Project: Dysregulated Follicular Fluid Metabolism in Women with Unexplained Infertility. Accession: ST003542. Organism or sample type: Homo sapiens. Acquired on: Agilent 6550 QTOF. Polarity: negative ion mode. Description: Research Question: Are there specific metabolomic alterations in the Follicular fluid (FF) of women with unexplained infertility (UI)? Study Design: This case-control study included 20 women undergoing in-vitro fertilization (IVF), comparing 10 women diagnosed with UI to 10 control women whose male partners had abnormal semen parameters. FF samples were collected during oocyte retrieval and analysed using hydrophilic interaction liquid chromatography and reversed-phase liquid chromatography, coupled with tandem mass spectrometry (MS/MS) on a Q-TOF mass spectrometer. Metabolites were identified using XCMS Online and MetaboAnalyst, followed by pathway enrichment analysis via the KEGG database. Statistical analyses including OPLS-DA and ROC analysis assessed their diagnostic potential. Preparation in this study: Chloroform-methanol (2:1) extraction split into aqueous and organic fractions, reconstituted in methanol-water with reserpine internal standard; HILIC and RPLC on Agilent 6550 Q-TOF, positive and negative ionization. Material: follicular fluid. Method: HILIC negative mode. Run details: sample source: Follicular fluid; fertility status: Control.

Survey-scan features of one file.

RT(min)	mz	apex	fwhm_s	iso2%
4.15	489.271	9.8e2	16	-
4.17	317.088	1.3e3	31	-
4.17	800.021	1.0e3	28	-
4.17	814.024	9.7e2	11	-
4.17	880.026	8.8e2	48	-
4.17	942.026	8.6e2	16	-
4.19	788.936	1.2e3	61	-
4.19	267.140	1.1e3	87	-
4.19	905.587	1.0e3	22	-
4.19	567.003	8.4e2	11	-
4.23	513.406	1.5e3	90	-
4.23	877.021	1.4e3	118	-
4.23	833.619	1.4e3	13	-
4.23	731.010	1.1e3	92	-
4.23	665.012	1.1e3	17	-
4.23	770.015	1.0e3	20	-
4.23	242.983	1.0e3	26	-
4.27	797.641	1.3e3	18	-
4.27	921.558	1.3e3	10	-
4.27	180.987	1.1e3	16	-
4.27	954.036	9.7e2	19	-
4.27	615.012	9.6e2	30	-
4.27	637.003	9.3e2	41	-
4.31	797.016	1.4e3	68	-
4.31	738.940	1.3e3	34	-
4.31	649.008	1.2e3	110	-
4.31	705.011	1.1e3	18	-
4.31	810.027	9.5e2	14	-
4.35	763.540	1.7e3	12	-
4.35	793.584	1.7e3	26	-
4.35	753.016	1.2e3	61	-
4.35	950.027	1.1e3	45	-
4.35	704.013	1.1e3	51	-
4.35	862.029	1.1e3	15	-
4.35	619.008	1.1e3	52	-
4.35	629.006	1.1e3	43	-
4.35	912.028	9.6e2	31	-
4.35	129.014	9.4e2	16	-
4.35	952.026	9.0e2	38	-
4.35	690.020	8.9e2	20	-
